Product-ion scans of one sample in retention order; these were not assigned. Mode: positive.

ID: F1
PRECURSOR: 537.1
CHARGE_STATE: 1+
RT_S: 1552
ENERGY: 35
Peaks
> 361.1|100

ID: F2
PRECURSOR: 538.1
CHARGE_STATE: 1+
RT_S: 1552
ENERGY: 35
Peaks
> 361.2|76
> 362.1|100

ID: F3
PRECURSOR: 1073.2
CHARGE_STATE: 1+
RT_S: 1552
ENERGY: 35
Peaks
> 366.2|46
> 451.4|40
> 659.5|71
> 822.2|40
> 863.5|40
> 867.3|80
> 944.2|100

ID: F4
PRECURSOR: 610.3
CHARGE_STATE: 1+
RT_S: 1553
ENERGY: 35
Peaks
> 174.2|3
> 195.1|17
> 224.1|2
> 236.2|11
> 365.3|14
> 366.3|5
> 368.2|11
> 397.2|100
> 398.3|25
> 434.2|3
> 435.5|3
> 436.1|12
> 437.2|3
> 448.2|100
> 449.2|24
> 577.3|19
> 578.3|8
> 592.3|3

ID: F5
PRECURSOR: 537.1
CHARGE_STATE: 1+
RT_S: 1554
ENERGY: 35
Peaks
> 361.1|100

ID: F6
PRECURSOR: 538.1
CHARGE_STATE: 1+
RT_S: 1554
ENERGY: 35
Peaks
> 361.1|79
> 362.1|100

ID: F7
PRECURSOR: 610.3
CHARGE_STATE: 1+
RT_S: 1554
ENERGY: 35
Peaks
> 174.1|3
> 195.2|18
> 224.2|4
> 236.1|8
> 365.2|14
> 366.2|4
> 368.2|12
> 369.3|3
> 397.2|99
> 398.3|24
> 434.3|3
> 436.2|12
> 437.2|3
> 448.2|100
> 449.2|23
> 577.3|24
> 578.2|9
> 592.2|3

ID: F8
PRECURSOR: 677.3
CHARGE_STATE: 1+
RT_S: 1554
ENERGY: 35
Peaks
> 477.3|27
> 503.0|18
> 514.8|26
> 519.9|13
> 529.7|13
> 531.1|10
> 558.4|12
> 589.4|33
> 609.3|30
> 627.3|59
> 631.3|15
> 633.0|25
> 641.1|28
> 645.2|43
> 648.4|15
> 649.6|16
> 659.1|100
> 663.0|11

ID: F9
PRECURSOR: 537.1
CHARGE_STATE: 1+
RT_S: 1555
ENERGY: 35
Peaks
> 361.1|100

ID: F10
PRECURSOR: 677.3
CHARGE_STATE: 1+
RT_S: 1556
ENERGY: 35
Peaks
> 295.1|7
> 302.0|17
> 393.2|5
> 429.3|6
> 448.4|5
> 465.1|6
> 501.2|9
> 514.8|21
> 522.2|5
> 548.3|16
> 616.4|10
> 621.8|5
> 627.3|16
> 636.0|6
> 641.2|13
> 645.3|18
> 659.2|100
> 662.9|8

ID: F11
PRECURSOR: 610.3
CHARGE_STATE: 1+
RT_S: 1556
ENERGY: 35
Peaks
> 174.1|3
> 192.2|3
> 195.1|18
> 236.1|8
> 365.2|14
> 366.3|7
> 368.1|12
> 397.2|99
> 398.3|27
> 434.2|3
> 436.1|15
> 437.2|4
> 448.1|100
> 449.2|27
> 577.2|25
> 578.3|9
> 591.4|4
> 592.3|3

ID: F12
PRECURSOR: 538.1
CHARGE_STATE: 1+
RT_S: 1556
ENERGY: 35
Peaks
> 361.1|100
> 362.1|46

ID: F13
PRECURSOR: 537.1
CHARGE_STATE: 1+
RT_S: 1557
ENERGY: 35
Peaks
> 361.1|100

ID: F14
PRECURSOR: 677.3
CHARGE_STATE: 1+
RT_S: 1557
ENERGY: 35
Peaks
> 212.1|8
> 227.1|6
> 287.0|8
> 317.2|6
> 352.3|6
> 363.2|7
> 395.1|11
> 411.3|7
> 428.5|7
> 488.2|13
> 505.6|9
> 563.9|17
> 627.3|45
> 641.4|7
> 645.1|58
> 658.6|7
> 659.3|100
> 660.4|20

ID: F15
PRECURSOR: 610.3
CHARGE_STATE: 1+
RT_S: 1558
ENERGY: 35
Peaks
> 174.2|3
> 195.2|17
> 224.1|3
> 236.2|8
> 365.2|11
> 366.1|5
> 368.2|11
> 397.2|95
> 398.2|23
> 434.2|3
> 436.1|14
> 437.1|3
> 448.2|100
> 449.2|23
> 577.2|22
> 578.2|9
> 591.2|3
> 592.2|3

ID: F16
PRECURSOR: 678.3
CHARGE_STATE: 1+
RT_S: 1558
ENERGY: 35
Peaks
> 210.3|11
> 233.5|22
> 258.2|15
> 415.0|17
> 425.3|13
> 429.4|15
> 441.2|14
> 568.0|32
> 609.1|20
> 616.4|21
> 628.4|14
> 642.0|42
> 646.1|67
> 651.4|34
> 659.3|66
> 660.0|100
> 661.1|18
> 666.9|11

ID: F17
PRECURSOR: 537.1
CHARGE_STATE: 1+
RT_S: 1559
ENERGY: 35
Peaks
> 361.1|100

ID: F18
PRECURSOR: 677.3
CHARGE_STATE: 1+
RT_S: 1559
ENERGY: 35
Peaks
> 295.0|5
> 301.2|8
> 317.3|6
> 320.3|7
> 335.0|7
> 429.3|13
> 450.0|5
> 460.1|8
> 488.0|17
> 515.2|15
> 520.1|8
> 576.0|25
> 615.3|8
> 627.1|78
> 638.5|23
> 641.3|11
> 645.2|69
> 659.0|100

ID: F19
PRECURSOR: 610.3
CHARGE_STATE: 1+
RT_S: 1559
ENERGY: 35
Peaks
> 174.2|4
> 195.2|17
> 236.2|9
> 365.2|14
> 366.2|4
> 368.1|14
> 369.3|3
> 397.2|96
> 398.3|20
> 434.2|3
> 436.1|12
> 437.2|3
> 448.2|100
> 449.3|22
> 577.2|24
> 578.3|10
> 591.2|3
> 592.3|3

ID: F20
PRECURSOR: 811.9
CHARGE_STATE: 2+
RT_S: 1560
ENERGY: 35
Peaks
> 666.3|22
> 667.0|11
> 680.2|69
> 680.9|37
> 723.0|22
> 728.5|7
> 736.7|100
> 737.4|53
> 788.3|13
> 789.0|11
> 793.6|13
> 1065.4|7
> 1066.4|12
> 1164.5|12
> 1165.5|24
> 1166.5|12
> 1222.5|14
> 1223.5|7

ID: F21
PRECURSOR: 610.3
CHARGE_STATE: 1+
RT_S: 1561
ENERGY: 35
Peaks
> 174.1|3
> 195.2|17
> 224.2|2
> 236.2|8
> 365.2|15
> 366.2|5
> 368.2|11
> 369.2|2
> 397.2|97
> 398.2|23
> 434.2|3
> 436.2|12
> 448.2|100
> 449.3|21
> 577.2|20
> 578.2|7
> 591.3|3
> 592.2|4

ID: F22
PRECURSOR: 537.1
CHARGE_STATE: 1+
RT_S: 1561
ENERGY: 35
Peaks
> 361.1|100

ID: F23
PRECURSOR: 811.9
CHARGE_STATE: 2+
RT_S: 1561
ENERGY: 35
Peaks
> 666.2|22
> 667.0|8
> 680.2|61
> 681.0|32
> 723.0|20
> 728.1|10
> 736.7|100
> 737.4|52
> 788.6|20
> 793.5|6
> 794.1|8
> 1065.4|6
> 1066.4|8
> 1067.4|5
> 1164.5|10
> 1165.5|23
> 1166.5|9
> 1222.5|13

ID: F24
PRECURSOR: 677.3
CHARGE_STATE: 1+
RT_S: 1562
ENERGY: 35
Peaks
> 341.1|6
> 357.0|6
> 389.5|11
> 403.2|8
> 443.5|7
> 447.0|15
> 492.3|13
> 520.1|8
> 585.0|9
> 609.5|8
> 615.4|20
> 626.4|11
> 627.1|100
> 633.5|11
> 641.4|23
> 645.1|83
> 645.8|9
> 659.2|72

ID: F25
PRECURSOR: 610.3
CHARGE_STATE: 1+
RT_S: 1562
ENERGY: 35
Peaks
> 174.1|3
> 195.2|16
> 224.2|3
> 236.1|9
> 336.3|2
> 365.2|12
> 366.2|6
> 368.2|11
> 397.2|91
> 398.2|23
> 434.1|3
> 436.1|13
> 437.2|3
> 448.2|100
> 449.2|23
> 577.2|22
> 578.2|9
> 592.2|3

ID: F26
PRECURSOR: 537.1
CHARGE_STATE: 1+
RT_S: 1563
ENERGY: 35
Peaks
> 361.1|100

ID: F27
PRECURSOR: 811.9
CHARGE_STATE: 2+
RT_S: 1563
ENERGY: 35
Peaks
> 666.3|14
> 667.0|8
> 680.0|21
> 680.7|47
> 722.7|12
> 723.6|5
> 728.2|7
> 736.9|100
> 737.9|9
> 788.6|15
> 793.5|8
> 1066.4|9
> 1164.5|7
> 1165.5|17
> 1166.5|6
> 1221.4|3
> 1222.4|10
> 1223.4|5

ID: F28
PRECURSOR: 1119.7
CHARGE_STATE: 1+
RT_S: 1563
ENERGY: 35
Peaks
> 513.5|48
> 617.6|12
> 667.4|13
> 796.5|24
> 939.6|100
> 1005.6|14
> 1087.5|20

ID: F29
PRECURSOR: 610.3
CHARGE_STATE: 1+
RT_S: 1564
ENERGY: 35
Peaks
> 174.1|3
> 195.1|18
> 196.2|3
> 236.2|8
> 337.2|3
> 365.3|15
> 366.2|5
> 368.2|10
> 380.2|2
> 397.2|97
> 398.2|26
> 436.2|10
> 437.2|2
> 448.2|100
> 449.3|22
> 577.2|23
> 578.2|8
> 592.2|3

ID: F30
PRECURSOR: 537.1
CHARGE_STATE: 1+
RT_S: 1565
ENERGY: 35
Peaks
> 361.1|100

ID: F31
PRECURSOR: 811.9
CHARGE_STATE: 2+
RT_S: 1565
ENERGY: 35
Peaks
> 666.2|23
> 666.8|11
> 680.2|72
> 681.0|35
> 722.8|19
> 723.5|9
> 728.6|8
> 736.7|100
> 737.4|59
> 788.3|13
> 788.9|13
> 794.1|9
> 1066.5|11
> 1164.4|10
> 1165.4|24
> 1166.5|13
> 1222.5|12
> 1223.5|7

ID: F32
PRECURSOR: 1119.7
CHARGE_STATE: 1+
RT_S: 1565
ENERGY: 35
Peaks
> 476.3|10
> 617.2|11
> 650.7|7
> 911.7|20
> 984.0|18
> 1005.9|61
> 1010.4|7
> 1054.5|7
> 1056.3|10
> 1098.1|100

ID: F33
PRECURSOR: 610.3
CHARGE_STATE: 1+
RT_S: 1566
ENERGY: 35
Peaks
> 174.1|3
> 195.1|17
> 224.1|2
> 236.2|8
> 365.2|13
> 366.2|4
> 368.2|11
> 369.3|3
> 397.2|91
> 398.2|24
> 434.2|3
> 436.1|13
> 437.3|3
> 448.2|100
> 449.2|26
> 577.2|22
> 578.3|8
> 592.2|4

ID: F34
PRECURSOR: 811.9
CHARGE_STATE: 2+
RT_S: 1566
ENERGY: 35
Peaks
> 666.2|16
> 667.0|9
> 680.2|42
> 681.0|28
> 722.7|9
> 723.3|10
> 728.0|5
> 737.0|100
> 737.9|12
> 788.6|19
> 793.8|5
> 1065.3|4
> 1066.4|8
> 1164.5|7
> 1165.4|17
> 1166.5|11
> 1222.5|8
> 1223.4|6

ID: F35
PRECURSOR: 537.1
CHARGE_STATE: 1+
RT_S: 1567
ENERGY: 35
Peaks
> 361.1|100

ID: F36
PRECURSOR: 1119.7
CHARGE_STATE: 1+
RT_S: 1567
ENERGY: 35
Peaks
> 445.2|80
> 599.6|45
> 776.3|100
> 1088.0|65

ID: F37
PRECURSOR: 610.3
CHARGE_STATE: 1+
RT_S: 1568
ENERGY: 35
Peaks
> 174.1|3
> 195.1|18
> 224.1|3
> 236.2|9
> 336.2|3
> 365.2|13
> 366.2|4
> 368.2|11
> 397.3|100
> 398.3|23
> 434.1|4
> 436.1|14
> 448.2|97
> 449.2|24
> 577.2|22
> 578.2|8
> 591.2|3
> 592.2|3

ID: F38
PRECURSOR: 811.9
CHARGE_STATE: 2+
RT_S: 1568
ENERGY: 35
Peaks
> 666.2|23
> 666.9|12
> 680.2|66
> 680.9|38
> 722.8|21
> 723.6|8
> 728.6|7
> 736.7|100
> 737.4|59
> 788.6|25
> 794.1|12
> 1066.4|12
> 1164.5|14
> 1165.5|23
> 1166.5|13
> 1221.5|6
> 1222.5|14
> 1223.4|8

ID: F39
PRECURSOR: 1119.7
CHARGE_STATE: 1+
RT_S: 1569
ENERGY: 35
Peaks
> 501.3|26
> 615.6|82
> 733.3|28
> 780.6|32
> 877.7|32
> 1054.3|32
> 1100.9|100

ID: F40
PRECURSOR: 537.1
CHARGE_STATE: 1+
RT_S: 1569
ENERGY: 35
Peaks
> 361.1|100

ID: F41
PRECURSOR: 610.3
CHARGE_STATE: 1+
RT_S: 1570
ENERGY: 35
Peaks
> 174.2|4
> 192.1|3
> 195.1|22
> 224.1|3
> 236.1|10
> 365.2|15
> 366.3|5
> 368.2|12
> 397.2|99
> 398.2|26
> 413.2|3
> 434.2|4
> 436.1|16
> 448.2|100
> 449.3|22
> 577.3|26
> 578.3|10
> 591.2|3

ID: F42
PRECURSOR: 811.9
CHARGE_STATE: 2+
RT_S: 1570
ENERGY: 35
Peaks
> 665.9|11
> 666.6|30
> 680.2|75
> 681.0|45
> 723.1|24
> 728.5|7
> 736.7|100
> 737.5|72
> 788.6|30
> 793.6|9
> 1065.3|7
> 1066.3|11
> 1164.5|11
> 1165.5|29
> 1166.5|14
> 1221.5|7
> 1222.5|16
> 1223.5|8

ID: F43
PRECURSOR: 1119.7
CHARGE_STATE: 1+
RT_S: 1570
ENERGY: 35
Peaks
> 413.1|48
> 754.2|83
> 877.8|37
> 1043.2|84
> 1087.5|100

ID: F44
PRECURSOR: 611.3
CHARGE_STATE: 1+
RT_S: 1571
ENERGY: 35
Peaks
> 195.2|18
> 196.2|7
> 236.2|7
> 237.3|4
> 365.2|7
> 366.2|13
> 368.3|8
> 369.2|9
> 397.2|43
> 398.2|100
> 399.3|14
> 436.2|6
> 437.1|12
> 448.2|42
> 449.2|96
> 450.3|15
> 578.3|33
> 579.2|7

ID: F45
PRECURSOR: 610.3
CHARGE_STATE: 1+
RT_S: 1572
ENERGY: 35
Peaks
> 174.2|4
> 192.2|3
> 195.2|18
> 224.2|3
> 236.3|10
> 365.2|15
> 366.3|6
> 368.1|13
> 369.2|3
> 397.2|100
> 398.3|26
> 434.1|3
> 436.2|12
> 448.2|99
> 449.2|25
> 577.2|21
> 578.2|8
> 592.3|3

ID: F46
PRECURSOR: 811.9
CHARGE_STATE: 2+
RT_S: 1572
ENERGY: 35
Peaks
> 666.1|14
> 667.0|9
> 680.2|46
> 681.0|23
> 722.8|11
> 723.5|7
> 728.2|5
> 736.9|100
> 737.8|9
> 788.2|10
> 789.0|8
> 793.6|9
> 1065.4|5
> 1066.4|8
> 1164.4|6
> 1165.4|19
> 1166.4|8
> 1222.5|8

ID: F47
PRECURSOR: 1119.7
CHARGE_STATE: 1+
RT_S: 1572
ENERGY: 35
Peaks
> 501.4|100
> 598.5|65
> 616.4|35
> 810.4|69
> 819.3|63
> 1069.3|40

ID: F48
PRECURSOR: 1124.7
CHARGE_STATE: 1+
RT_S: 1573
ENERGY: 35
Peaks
> 863.4|2
> 864.5|3
> 994.6|5
> 995.5|8
> 1037.5|3
> 1038.5|6
> 1065.5|50
> 1066.6|100
> 1067.6|8
> 1096.6|4
> 1105.6|13
> 1106.6|27
> 1107.5|3

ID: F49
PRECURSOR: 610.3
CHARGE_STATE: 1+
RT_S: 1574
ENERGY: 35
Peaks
> 174.1|3
> 192.2|3
> 195.1|18
> 224.2|3
> 236.2|10
> 365.2|14
> 366.3|6
> 368.2|11
> 397.2|100
> 398.2|24
> 436.1|11
> 437.2|3
> 448.1|99
> 449.2|21
> 577.3|24
> 578.3|9
> 591.2|3
> 592.3|4

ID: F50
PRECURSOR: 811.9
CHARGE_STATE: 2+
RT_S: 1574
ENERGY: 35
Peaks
> 666.2|20
> 667.0|10
> 680.2|65
> 681.0|23
> 723.0|21
> 728.0|9
> 736.8|100
> 737.5|35
> 788.7|20
> 793.7|11
> 995.4|4
> 1065.4|5
> 1066.4|10
> 1164.5|10
> 1165.5|24
> 1166.5|9
> 1222.5|11
> 1223.5|5

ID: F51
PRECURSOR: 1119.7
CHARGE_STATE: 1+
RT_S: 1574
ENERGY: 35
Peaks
> 504.1|18
> 606.3|38
> 666.7|55
> 790.5|26
> 898.2|100
> 1101.1|37

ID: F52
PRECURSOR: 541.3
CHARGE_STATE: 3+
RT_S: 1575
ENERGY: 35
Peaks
> 454.0|3
> 489.7|2
> 491.5|12
> 497.9|8
> 510.0|7
> 520.1|2
> 526.0|6
> 583.3|3
> 626.2|3
> 627.4|4
> 680.3|6
> 736.9|100

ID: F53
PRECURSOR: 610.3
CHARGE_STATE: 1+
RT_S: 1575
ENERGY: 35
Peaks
> 174.1|4
> 192.3|2
> 195.1|18
> 224.2|4
> 236.2|10
> 365.2|14
> 366.2|4
> 368.2|13
> 369.2|2
> 397.2|95
> 398.2|23
> 434.2|3
> 436.1|15
> 448.2|100
> 449.3|23
> 577.2|24
> 578.3|9
> 592.2|3

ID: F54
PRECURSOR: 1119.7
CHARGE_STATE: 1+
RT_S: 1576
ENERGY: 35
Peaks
> 582.4|100
> 835.5|19
> 853.6|37
> 881.4|74
> 1059.3|19

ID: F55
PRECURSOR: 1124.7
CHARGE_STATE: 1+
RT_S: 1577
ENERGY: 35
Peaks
> 864.5|4
> 899.6|2
> 994.7|3
> 995.6|9
> 1038.6|7
> 1065.7|21
> 1066.5|100
> 1067.6|8
> 1096.5|4
> 1105.9|8
> 1106.6|26
> 1107.5|2

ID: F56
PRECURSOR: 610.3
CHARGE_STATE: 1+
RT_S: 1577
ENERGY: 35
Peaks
> 174.1|3
> 195.1|17
> 224.3|3
> 236.2|7
> 348.3|3
> 365.2|13
> 366.3|5
> 368.2|11
> 369.1|3
> 397.2|100
> 398.2|24
> 436.1|13
> 448.2|99
> 449.2|24
> 577.2|23
> 578.3|9
> 591.2|3
> 592.3|4

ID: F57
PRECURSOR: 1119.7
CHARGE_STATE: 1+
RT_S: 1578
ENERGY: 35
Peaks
> 754.2|39
> 839.5|26
> 911.4|19
> 943.4|60
> 981.8|27
> 1096.6|100
> 1101.3|28

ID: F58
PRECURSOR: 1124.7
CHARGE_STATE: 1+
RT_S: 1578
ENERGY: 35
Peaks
> 864.5|4
> 949.6|2
> 994.4|3
> 995.5|10
> 1038.6|4
> 1065.5|34
> 1066.6|100
> 1067.5|9
> 1096.6|3
> 1105.6|8
> 1106.5|26
> 1107.6|2

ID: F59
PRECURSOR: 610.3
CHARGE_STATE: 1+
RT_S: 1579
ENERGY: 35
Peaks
> 174.1|4
> 195.1|17
> 224.1|3
> 236.3|8
> 348.2|2
> 365.2|13
> 366.2|4
> 368.2|11
> 397.2|98
> 398.2|27
> 436.1|14
> 437.1|2
> 448.2|100
> 449.2|21
> 577.2|24
> 578.3|7
> 591.3|2
> 592.2|3

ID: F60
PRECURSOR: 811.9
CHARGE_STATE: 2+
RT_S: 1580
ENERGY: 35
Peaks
> 666.3|17
> 667.1|7
> 680.2|51
> 680.9|26
> 722.8|13
> 723.5|8
> 727.8|5
> 728.6|5
> 736.3|11
> 737.1|100
> 788.3|10
> 789.0|10
> 793.7|6
> 1066.5|9
> 1164.4|8
> 1165.4|18
> 1166.5|8
> 1222.5|10

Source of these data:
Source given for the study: Spinacia oleracea
Mass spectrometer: LTQ-FT (Thermo Fisher Scientific)
Sample: organism: Spinacia oleracea; tissue: leaf; cultivar: Kanaji
Accession: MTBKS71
